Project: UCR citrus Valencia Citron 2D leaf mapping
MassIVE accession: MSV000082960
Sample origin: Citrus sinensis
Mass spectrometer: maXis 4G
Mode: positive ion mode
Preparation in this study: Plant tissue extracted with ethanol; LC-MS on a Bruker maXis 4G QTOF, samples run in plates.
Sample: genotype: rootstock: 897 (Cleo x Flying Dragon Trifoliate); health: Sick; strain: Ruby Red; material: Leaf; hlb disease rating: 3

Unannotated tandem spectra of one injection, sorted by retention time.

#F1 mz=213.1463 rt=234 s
strong (>30%): 213.1470
medium (5-30%): 84.9581 125.9850 145.0994 162.0050 188.0568 195.1155 195.1370 203.9405
weak (<5%): 143.9938

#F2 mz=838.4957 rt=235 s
strong (>30%): 838.4923
medium (5-30%): 127.0439 207.0627 249.1871 360.1907 385.1283 397.1274 449.4679 456.2305 569.2978 793.2710 810.5007 835.2910 836.4825
weak (<5%): 161.1049 271.0717 542.3102 725.3978

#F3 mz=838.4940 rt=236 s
strong (>30%): 838.4937
medium (5-30%): 195.1107 428.2426 513.1370 708.3826 793.2731 808.0055 821.4890 835.3295 836.0375 836.3240
weak (<5%): 165.0954 313.1967 587.3423 684.7427 787.2562 791.2300 835.3790

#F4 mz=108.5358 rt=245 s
strong (>30%): 87.0070 96.0097
medium (5-30%): 105.0134

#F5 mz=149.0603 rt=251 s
strong (>30%): 149.0607
medium (5-30%): 126.0508 126.9974 128.0152 132.1014 136.9786
weak (<5%): 140.9501

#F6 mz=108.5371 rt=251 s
strong (>30%): 82.9958 96.0085 98.0076 104.9812 105.0158

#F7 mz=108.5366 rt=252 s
strong (>30%): 98.5119
medium (5-30%): 87.0047 96.0088 97.5144 98.0135 98.3122
weak (<5%): 88.7872 99.3659

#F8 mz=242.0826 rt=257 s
strong (>30%): 242.0833
medium (5-30%): 120.9850 135.0063 176.9621 177.9816 178.9638 181.0493 185.0410 195.9623 196.0735 199.0584 215.0793 226.1926 227.0632 239.0434
weak (<5%): 176.0341 180.1778 198.0551

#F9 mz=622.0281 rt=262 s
strong (>30%): 622.0279
medium (5-30%): 247.9309 540.0122
weak (<5%): 177.0399 185.9469 243.9361 245.9370 246.9221 269.9368 274.9307 287.9416 311.9479 315.0764 316.9479 396.9527 411.9851 513.2139 541.0067

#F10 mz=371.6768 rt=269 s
strong (>30%): 371.6799
medium (5-30%): 131.0495 145.0346 152.9293 168.0391 177.0517 220.9863 237.1209 238.1050 270.1146 310.0618 312.1534 328.9997 336.1705 341.2475 343.1670 344.0839 349.6663

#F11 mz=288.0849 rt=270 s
strong (>30%): 273.0602 288.0863
medium (5-30%): 113.0605 170.0570 175.9076 175.9570 191.0765 212.0344 216.0672 220.9342 262.9135
weak (<5%): 161.0153 189.0791 230.0854 245.0706 257.0686 269.7975 276.9596

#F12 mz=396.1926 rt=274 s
strong (>30%): 396.1924
medium (5-30%): 333.6682 382.1935
weak (<5%): 171.0803 179.0327 195.0473 201.0779 255.0849 263.1170 284.1444 289.1357 293.1360 324.0933 331.1917 345.1724 373.3259 382.1424 387.6768

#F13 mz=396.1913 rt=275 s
strong (>30%): 396.1938
medium (5-30%): 368.1776 373.6823 382.1989
weak (<5%): 177.0496 201.0713 208.0875 214.0931 221.0128 228.1045 337.1198 339.6571 340.6773 351.1628 366.1995 382.6573 387.6952 388.1773

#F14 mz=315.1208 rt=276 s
strong (>30%): 149.0605
medium (5-30%): 93.0691 105.0339 135.1214 140.9147 150.0602 150.0961 151.0672 173.0935 230.0962 238.9719 256.2359 267.0063 292.9889 293.1803 294.9330 295.1988
weak (<5%): 252.8803

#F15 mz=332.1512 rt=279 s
strong (>30%): 149.0602 163.0395
medium (5-30%): 111.0827 135.1159 150.0650 153.1268 297.1539 299.1432
weak (<5%): 93.0655 140.9656 163.0118 164.0431 173.0863 187.0330 197.0134 230.9354 288.9592 315.0887

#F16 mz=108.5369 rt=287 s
strong (>30%): 78.0028 80.9880 87.0041 96.0100 105.0150

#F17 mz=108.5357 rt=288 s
strong (>30%): 96.0087
medium (5-30%): 85.0060 95.9449 98.8987

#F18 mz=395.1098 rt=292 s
strong (>30%): 365.0541 395.1124
medium (5-30%): 110.9750 211.0364 226.0696 237.1060 244.9245 250.9324 338.1039 338.8895 350.8702 366.0710 380.0905 393.2983
weak (<5%): 220.9611 277.1368 281.0999 324.8907

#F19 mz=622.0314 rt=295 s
strong (>30%): 622.0285
medium (5-30%): 393.9727 540.0056
weak (<5%): 120.9929 186.9632 212.9148 245.9355 248.9758 274.9292 320.8361 331.9683 345.1369 352.9570 365.1017 422.8728 455.9817 477.9865 480.9191

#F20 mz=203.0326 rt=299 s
strong (>30%): 203.0328
medium (5-30%): 105.0339 128.9498 131.0481 134.9970 146.1225 147.0433 159.1247 161.1320 162.0856 165.0693 174.0648 178.9761 185.0292 185.1127

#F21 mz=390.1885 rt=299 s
strong (>30%): 153.1265 203.0337
medium (5-30%): 83.0874 135.1178 147.0480 204.0358 215.0338 259.0859 349.1400 355.1529
weak (<5%): 82.0748 89.0440 93.0733 150.0208 167.0344 275.9928 327.9265 344.8811

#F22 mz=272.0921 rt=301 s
strong (>30%): 272.0935
medium (5-30%): 192.9076 214.0448 228.0688 229.0725 257.0719 258.0649
weak (<5%): 121.0627 166.0693 170.0605 195.1314 199.0628 202.9780 228.9404 235.2411 238.2529 256.9609 261.0334

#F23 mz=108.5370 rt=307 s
strong (>30%): 87.0074 95.0301 96.0068
medium (5-30%): 77.9976

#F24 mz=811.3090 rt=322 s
strong (>30%): 425.1354 426.1412
medium (5-30%): 409.1635 427.1383

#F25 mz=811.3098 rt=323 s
strong (>30%): 425.1376
medium (5-30%): 409.1678 426.1374 427.1422
weak (<5%): 398.8918 403.1326 410.2405 424.1402 425.0652 495.2822 533.0947 751.9281 807.3228 809.4141

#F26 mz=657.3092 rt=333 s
strong (>30%): 657.3073
medium (5-30%): 227.0885 413.1814 453.2150 618.3189
weak (<5%): 129.0565 177.1162 187.0891 209.0771 245.1390 337.1330 355.1328 366.9323 433.7581 526.2091 562.9876 565.8901 650.3336

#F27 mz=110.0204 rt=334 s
strong (>30%): 87.0044 96.0087
medium (5-30%): 82.0384 86.0047 86.9831 98.0133 100.0131 105.0132

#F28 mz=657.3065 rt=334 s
strong (>30%): 657.3052
medium (5-30%): 187.0948 413.1779 453.2102
weak (<5%): 141.1045 149.1314 227.0867 245.1340 246.1434 247.1444 306.0633 454.2053 575.0856 596.0674 606.0525 621.9587 653.3566 654.2994

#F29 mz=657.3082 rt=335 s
strong (>30%): 657.3140
medium (5-30%): 413.1768 453.2155 454.2337
weak (<5%): 135.0035 169.0878 179.0281 187.0874 227.0860 233.1607 245.1132 245.1434 246.1419 260.9748 403.1717 414.1855 447.0909 580.9657

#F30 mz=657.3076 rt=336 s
strong (>30%): 657.3096
medium (5-30%): 413.1773 453.2044
weak (<5%): 169.0878 177.1084 187.0946 211.1003 227.0830 241.1660 245.1368 355.1463 372.9478 413.0960 455.2205 549.7968 577.8390 603.5693 619.3207

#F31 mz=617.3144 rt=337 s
strong (>30%): 169.0861 187.0978 617.3186
medium (5-30%): 80.9495 111.0434 141.0899 227.1247 230.9124 244.9340 245.1107 245.1299 246.1385 373.1866 413.2257 475.9827 559.2822 573.9642 615.3212

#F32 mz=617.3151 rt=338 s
strong (>30%): 187.0937 538.5139 617.3168
medium (5-30%): 129.0522 131.0037 149.0746 169.0855 191.9624 227.0857 247.9363 274.9319 277.0172 334.8957 352.9556 436.8134 466.9876 575.4166 614.9451

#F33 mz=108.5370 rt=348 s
strong (>30%): 85.0092 87.0029 96.0100 96.0287 105.0145
medium (5-30%): 77.9910

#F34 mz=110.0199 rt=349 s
strong (>30%): 87.0040 96.0081
medium (5-30%): 75.9961 82.9956 95.0105 97.0038

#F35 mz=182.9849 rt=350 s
strong (>30%): 131.9754 141.9587 159.9715
medium (5-30%): 95.0853 97.9684 105.0291 113.9573 114.1535 124.0881 135.9900 138.0959 144.0344 152.0300 160.9643 174.0633 177.9803 180.0188 181.0720

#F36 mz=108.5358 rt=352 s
strong (>30%): 87.0054 96.0133
medium (5-30%): 99.0774

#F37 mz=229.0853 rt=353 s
strong (>30%): 229.0876
medium (5-30%): 96.0428 97.9669 131.0357 145.9330 150.9955 175.0132 175.0357 204.9685 213.0549
weak (<5%): 173.0600 212.0777

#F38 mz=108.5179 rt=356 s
strong (>30%): 87.0050 96.0089
medium (5-30%): 86.0054

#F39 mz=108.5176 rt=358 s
strong (>30%): 98.5118
medium (5-30%): 87.0054 87.0546 97.5141 99.5113
weak (<5%): 106.5508

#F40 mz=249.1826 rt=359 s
strong (>30%): 249.1822
medium (5-30%): 80.9487 109.0292 130.9995 178.9243 189.1229 190.9507 218.0084 226.9808 235.1682

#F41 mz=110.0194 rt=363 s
strong (>30%): 87.0042 96.0081 99.0125
medium (5-30%): 77.9962 89.9368 93.0097 99.9466 100.9223 108.0177

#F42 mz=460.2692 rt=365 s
strong (>30%): 119.0846 135.0795 415.2136 460.2696
medium (5-30%): 83.0500 129.0554 136.0855 147.0646 281.1367 416.2139
weak (<5%): 112.9365 119.0555 120.0880 155.0809 223.1141 282.1468 397.1955

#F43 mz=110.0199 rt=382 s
strong (>30%): 87.0035 96.0091
medium (5-30%): 77.9968 86.0075 88.0206 97.0112 97.9990 100.0119 105.0141 106.0125 110.0182

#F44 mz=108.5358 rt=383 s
strong (>30%): 86.0058 87.0046
medium (5-30%): 95.0151 96.0017 98.0141

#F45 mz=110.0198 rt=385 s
strong (>30%): 87.0047 96.0092 110.0196
medium (5-30%): 97.0096 97.0222 98.0118 99.1303 100.0239 105.0137

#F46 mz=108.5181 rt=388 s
strong (>30%): 77.9967 82.9977 87.0048 95.0209 96.0060
medium (5-30%): 97.0283 98.0173

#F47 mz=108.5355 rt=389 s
strong (>30%): 77.9979 86.0083 87.0040 96.0067 104.0211

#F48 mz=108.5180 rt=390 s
strong (>30%): 87.0055
medium (5-30%): 86.0072 98.0019

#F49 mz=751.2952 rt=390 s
strong (>30%): 153.1263
medium (5-30%): 136.1224 154.1330 304.8162 341.1708 349.9766 400.1246 409.1812 419.0507 419.1301 465.1357 535.1694 563.1607 570.1068 703.9916
weak (<5%): 93.0700 363.1454 687.8083

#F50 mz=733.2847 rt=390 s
strong (>30%): 107.0865 135.1171 419.1323
medium (5-30%): 135.1604 205.1951 249.0726 311.0873 389.0923 404.1116 419.2957 420.1137 420.1409 473.1056 571.2084 633.1742 670.3419 697.2603 729.9151

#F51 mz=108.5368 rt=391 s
strong (>30%): 87.0034 96.0084
medium (5-30%): 86.9851 97.9560 105.0128

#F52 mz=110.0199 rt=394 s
strong (>30%): 87.0045 95.9767 98.0152
medium (5-30%): 78.0014 96.0094 96.1143 99.0099

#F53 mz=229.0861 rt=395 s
strong (>30%): 229.0875
medium (5-30%): 80.9485 146.0721 150.0979 155.0823 163.9451 173.0589 175.0417 181.9500 186.9430 187.0216 204.9628 211.0982
weak (<5%): 145.0670 183.0853 186.9817 213.0500 214.0657

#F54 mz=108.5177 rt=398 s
strong (>30%): 98.5125
medium (5-30%): 87.0058
weak (<5%): 87.1328 93.5202 96.0086 97.5118

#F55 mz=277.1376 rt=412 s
strong (>30%): 277.1403
medium (5-30%): 91.0531 105.0715 126.0207 131.0058 135.0954 156.0331 157.0377 196.9684 197.0029 202.9962 205.0256 219.0126 220.9350 221.0462 231.9353 258.1182 261.9795

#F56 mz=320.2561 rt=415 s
strong (>30%): 320.2568
medium (5-30%): 149.9373 216.0625 219.1034 241.9112 265.0041 273.0133 274.8914 277.0207 294.0101 300.9490 318.2502
weak (<5%): 167.9370

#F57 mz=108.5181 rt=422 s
strong (>30%): 87.0051 95.9949 96.0090
medium (5-30%): 100.0713

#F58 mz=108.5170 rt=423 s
strong (>30%): 87.0050 96.0121 105.0128

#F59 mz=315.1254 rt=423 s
strong (>30%): 149.0597
medium (5-30%): 77.0382 105.0349 132.9136 181.0074 204.8844 231.8878 257.0504 257.0804 266.8732 275.9557 278.2503 281.1758 286.9235 292.9550 313.0905 313.1863 313.3611

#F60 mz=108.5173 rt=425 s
strong (>30%): 86.0063 87.0049 98.0112
